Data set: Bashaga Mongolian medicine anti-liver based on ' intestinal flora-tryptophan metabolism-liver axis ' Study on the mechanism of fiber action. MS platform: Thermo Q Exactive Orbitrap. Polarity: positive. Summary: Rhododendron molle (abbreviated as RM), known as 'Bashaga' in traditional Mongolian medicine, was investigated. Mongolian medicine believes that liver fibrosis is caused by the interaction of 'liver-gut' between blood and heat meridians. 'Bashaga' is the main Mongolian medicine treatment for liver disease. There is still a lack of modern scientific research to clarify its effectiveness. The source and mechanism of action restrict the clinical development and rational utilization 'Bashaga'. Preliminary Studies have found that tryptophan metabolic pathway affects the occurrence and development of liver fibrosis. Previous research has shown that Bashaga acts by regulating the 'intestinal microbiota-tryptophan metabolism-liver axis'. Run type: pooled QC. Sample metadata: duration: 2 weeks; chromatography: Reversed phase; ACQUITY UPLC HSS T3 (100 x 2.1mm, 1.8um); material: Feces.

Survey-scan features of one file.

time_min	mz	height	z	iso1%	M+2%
1.38	184.0201	9.4e5	-	-	-
1.38	198.9692	9.3e5	-	-	-
1.38	177.0873	8.9e5	-	-	-
1.38	307.0114	8.8e5	-	-	-
1.38	307.1502	8.5e5	-	-	-
1.38	273.0819	7.8e5	-	-	-
1.38	305.0848	7.8e5	-	-	-
1.38	243.1455	7.7e5	-	-	-
1.38	248.1242	7.6e5	-	-	-
1.38	213.1237	7.6e5	-	-	-
1.38	238.1552	7.3e5	-	-	-
1.38	133.0598	6.8e5	-	-	-
1.38	282.1188	5.9e5	-	-	-
1.38	192.0870	5.8e5	-	-	-
1.38	168.0869	5.6e5	-	-	-
1.38	154.9668	5.4e5	-	-	-
1.38	189.0873	5.0e5	-	-	-
1.38	258.0977	5.0e5	-	-	-
1.38	307.1139	4.9e5	-	-	-
1.38	203.9719	4.7e5	-	-	-
1.38	129.0662	4.6e5	-	-	-
1.38	150.0764	4.4e5	-	-	-
1.38	157.0975	4.2e5	-	-	-
1.38	211.0603	4.1e5	-	-	-
1.38	173.9614	3.4e5	-	-	-
1.38	197.0924	3.3e5	-	-	-
1.38	294.1188	2.7e5	-	-	-
1.42	433.0199	2.1e6	-	-	-
1.42	277.0009	2.1e6	-	-	-
1.42	342.1399	2.1e6	-	-	-
1.42	396.0354	1.7e6	-	-	-
1.42	265.0464	1.6e6	-	-	-
1.42	337.0220	1.6e6	-	-	-
1.42	362.0972	1.5e6	-	-	-
1.42	280.0518	1.5e6	-	-	-
1.42	221.1134	1.4e6	-	-	-
1.42	206.9953	1.4e6	-	-	-
1.42	216.1234	1.3e6	-	-	-
1.42	456.0566	1.2e6	-	-	-
1.42	164.9848	1.1e6	-	-	-
1.42	203.1029	1.1e6	-	-	-
1.42	133.0498	1.0e6	-	-	-
1.42	338.1825	8.7e5	-	-	-
1.42	367.0326	8.2e5	-	-	-
1.42	248.1132	8.1e5	-	-	-
1.42	275.9933	8.0e5	-	-	-
1.42	235.0927	7.7e5	-	-	-
1.42	457.0638	7.0e5	-	-	-
1.42	435.0166	6.8e5	-	-	-
1.42	117.1027	6.7e5	-	-	-
1.42	218.1138	6.5e5	-	-	-
1.42	262.1038	6.4e5	-	-	-
1.42	462.1821	6.2e5	-	-	-
1.42	289.0009	5.5e5	-	-	-
1.42	411.0988	4.7e5	-	-	-
1.42	229.0710	4.3e5	-	-	-
1.42	248.9898	4.1e5	-	-	-
1.42	324.1294	4.0e5	-	-	-
1.42	241.0709	2.3e5	-	-	-
1.45	126.0554	2.1e6	-	-	-
1.45	397.0433	1.9e6	-	-	-
1.45	618.1326	1.4e6	-	-	-
1.45	309.5702	1.1e6	-	-	-
1.45	355.0782	1.0e6	-	-	-
1.45	547.0961	1.0e6	-	-	-
1.45	361.0784	9.5e5	-	-	-
1.45	215.9957	8.8e5	-	-	-
1.45	276.0167	7.6e5	-	-	-
1.45	205.0823	7.4e5	-	-	-
1.45	337.1605	6.4e5	-	-	-
1.45	406.1322	6.3e5	-	-	-
1.45	289.0921	6.2e5	-	-	-
1.45	232.9746	6.2e5	-	-	-
1.45	445.0503	5.4e5	-	-	-
1.45	271.0462	5.2e5	-	-	-
1.45	441.0537	4.7e5	-	-	-
1.45	200.1032	3.0e5	-	-	-
1.49	161.0924	1.9e6	-	-	-
1.49	157.0610	1.6e6	-	-	-
1.49	201.0873	9.9e5	-	-	-
1.49	303.1666	8.4e5	-	-	-
1.49	109.0290	7.5e5	-	-	-
1.49	277.1398	6.7e5	-	-	-
1.49	187.0716	6.4e5	-	-	-
1.49	254.1138	6.1e5	-	-	-
1.49	200.0922	5.4e5	-	-	-
1.49	172.0720	5.4e5	-	-	-
1.49	274.1037	5.0e5	-	-	-
1.49	317.1457	5.0e5	-	-	-
1.49	292.1399	4.3e5	-	-	-
1.49	228.0982	4.2e5	-	-	-
1.49	264.1082	4.1e5	-	-	-
1.49	129.0550	3.9e5	-	-	-
1.49	241.1296	3.7e5	-	-	-
1.49	391.1840	3.5e5	-	-	-
1.49	347.0923	3.2e5	-	-	-
1.49	247.1292	2.9e5	-	-	-
1.49	268.1294	2.8e5	-	-	-
1.52	290.1349	2.5e6	-	-	-
1.52	303.1190	2.1e6	-	-	-
